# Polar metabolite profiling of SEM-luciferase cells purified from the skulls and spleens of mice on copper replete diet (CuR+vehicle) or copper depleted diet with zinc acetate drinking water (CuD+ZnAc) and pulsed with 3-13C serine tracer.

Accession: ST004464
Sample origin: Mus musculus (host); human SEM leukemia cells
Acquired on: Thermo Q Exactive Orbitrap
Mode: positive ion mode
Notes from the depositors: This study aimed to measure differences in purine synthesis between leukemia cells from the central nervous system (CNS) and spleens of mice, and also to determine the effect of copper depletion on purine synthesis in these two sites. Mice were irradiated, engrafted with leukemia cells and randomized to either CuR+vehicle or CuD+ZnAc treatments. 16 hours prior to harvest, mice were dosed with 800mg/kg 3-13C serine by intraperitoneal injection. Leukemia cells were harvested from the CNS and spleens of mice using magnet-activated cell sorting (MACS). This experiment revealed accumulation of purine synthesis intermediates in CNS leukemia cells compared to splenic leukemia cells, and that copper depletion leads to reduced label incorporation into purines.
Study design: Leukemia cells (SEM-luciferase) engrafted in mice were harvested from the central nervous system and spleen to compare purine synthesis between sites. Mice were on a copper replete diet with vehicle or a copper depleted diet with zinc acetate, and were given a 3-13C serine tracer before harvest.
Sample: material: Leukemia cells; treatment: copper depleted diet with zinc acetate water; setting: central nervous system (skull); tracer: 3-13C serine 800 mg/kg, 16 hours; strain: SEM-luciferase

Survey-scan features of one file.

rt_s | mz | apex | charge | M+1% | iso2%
626 | 242.061 | 1.2e5 | - | - | -
627 | 708.048 | 9.6e5 | 1 | 26 | -
627 | 136.058 | 6.5e5 | - | - | -
627 | 551.918 | 6.3e5 | 1 | 35 | -
627 | 691.036 | 5.4e5 | - | - | -
627 | 670.962 | 4.4e5 | 1 | 49 | -
627 | 590.012 | 3.0e5 | - | - | -
627 | 563.888 | 2.7e5 | - | - | -
627 | 350.056 | 2.0e5 | - | - | -
627 | 832.008 | 1.8e5 | - | - | -
627 | 141.065 | 1.8e5 | - | - | -
627 | 655.022 | 1.5e5 | - | - | -
627 | 150.127 | 1.4e5 | - | - | -
627 | 269.203 | 1.4e5 | - | - | -
627 | 200.183 | 1.3e5 | - | - | -
627 | 650.435 | 1.3e5 | - | - | -
628 | 524.996 | 1.2e6 | - | - | -
628 | 590.973 | 4.2e5 | - | - | -
628 | 601.917 | 3.7e5 | - | - | -
628 | 363.075 | 3.3e5 | - | - | -
628 | 553.026 | 2.9e5 | - | - | -
628 | 126.999 | 2.6e5 | - | - | -
628 | 810.568 | 2.4e5 | - | - | -
628 | 449.311 | 1.8e5 | - | - | -
628 | 142.122 | 1.7e5 | - | - | -
628 | 174.127 | 1.6e5 | - | - | -
628 | 131.085 | 1.3e5 | - | - | -
629 | 567.028 | 1.2e6 | 1 | 20 | -
629 | 270.140 | 4.8e5 | - | - | -
629 | 164.066 | 4.3e5 | - | - | -
629 | 123.040 | 3.6e5 | - | - | -
629 | 419.091 | 1.4e5 | - | - | -
630 | 507.930 | 1.5e6 | - | - | -
630 | 589.010 | 1.4e6 | - | - | -
630 | 589.978 | 7.9e5 | - | - | -
630 | 118.122 | 4.7e5 | - | - | -
630 | 546.965 | 4.1e5 | - | - | -
630 | 935.005 | 4.0e5 | 1 | 54 | -
630 | 507.665 | 2.6e5 | - | - | -
630 | 570.423 | 2.1e5 | - | - | -
630 | 184.006 | 2.0e5 | - | - | -
630 | 170.081 | 1.8e5 | - | - | -
630 | 298.103 | 1.8e5 | - | - | -
630 | 798.095 | 1.6e5 | - | - | -
630 | 119.035 | 1.6e5 | - | - | -
630 | 934.957 | 1.6e5 | - | - | -
630 | 204.121 | 1.5e5 | - | - | -
630 | 91.713 | 1.3e5 | - | - | -
630 | 220.115 | 1.2e5 | - | - | -
632 | 191.065 | 7.3e5 | - | - | -
632 | 545.925 | 7.2e5 | 1 | 22 | -
632 | 213.097 | 5.8e5 | - | - | -
632 | 560.891 | 4.1e5 | - | - | -
632 | 511.980 | 2.9e5 | - | - | -
632 | 292.972 | 2.8e5 | - | - | -
632 | 567.935 | 2.6e5 | - | - | -
632 | 347.151 | 2.1e5 | - | - | -
632 | 507.908 | 2.1e5 | - | - | -
632 | 734.027 | 2.0e5 | - | - | -
632 | 525.999 | 1.8e5 | - | - | -
632 | 155.010 | 1.7e5 | - | - | -
632 | 127.050 | 1.7e5 | - | - | -
633 | 871.032 | 1.6e6 | 1 | 32 | 13
633 | 419.014 | 1.1e6 | 1 | 15 | -
633 | 410.003 | 4.4e5 | - | - | -
633 | 430.017 | 3.5e5 | - | - | -
633 | 307.021 | 2.9e5 | - | - | -
633 | 441.085 | 1.7e5 | - | - | -
633 | 591.014 | 1.3e5 | - | - | -
634 | 247.088 | 7.4e5 | - | - | -
634 | 214.089 | 3.3e5 | - | - | -
634 | 248.071 | 3.2e5 | - | - | -
634 | 930.093 | 2.7e5 | - | - | -
634 | 137.058 | 2.6e5 | - | - | -
634 | 113.034 | 2.4e5 | - | - | -
634 | 893.008 | 2.0e5 | - | - | -
634 | 160.096 | 1.4e5 | - | - | -
634 | 208.168 | 1.3e5 | - | - | -
634 | 685.913 | 1.3e5 | - | - | -
635 | 296.018 | 2.1e5 | - | - | -
635 | 614.449 | 1.4e5 | - | - | -
636 | 97.028 | 1.0e6 | - | - | -
636 | 426.068 | 5.4e5 | - | - | -
636 | 808.980 | 5.3e5 | 1 | 31 | -
636 | 97.026 | 5.0e5 | - | - | -
636 | 933.952 | 3.6e5 | - | - | -
636 | 274.964 | 3.2e5 | - | - | -
636 | 826.007 | 1.8e5 | - | - | -
636 | 413.371 | 1.6e5 | - | - | -
636 | 242.170 | 1.4e5 | - | - | -
637 | 545.995 | 1.2e6 | 1 | 14 | -
637 | 768.035 | 7.5e5 | 1 | 32 | -
637 | 424.018 | 6.8e5 | - | - | -
637 | 505.055 | 5.5e5 | - | - | -
637 | 727.091 | 3.2e5 | - | - | -
637 | 227.063 | 2.0e5 | - | - | -
637 | 401.999 | 1.7e5 | - | - | -
637 | 112.075 | 1.5e5 | - | - | -
637 | 588.041 | 1.5e5 | - | - | -
637 | 325.029 | 1.5e5 | - | - | -
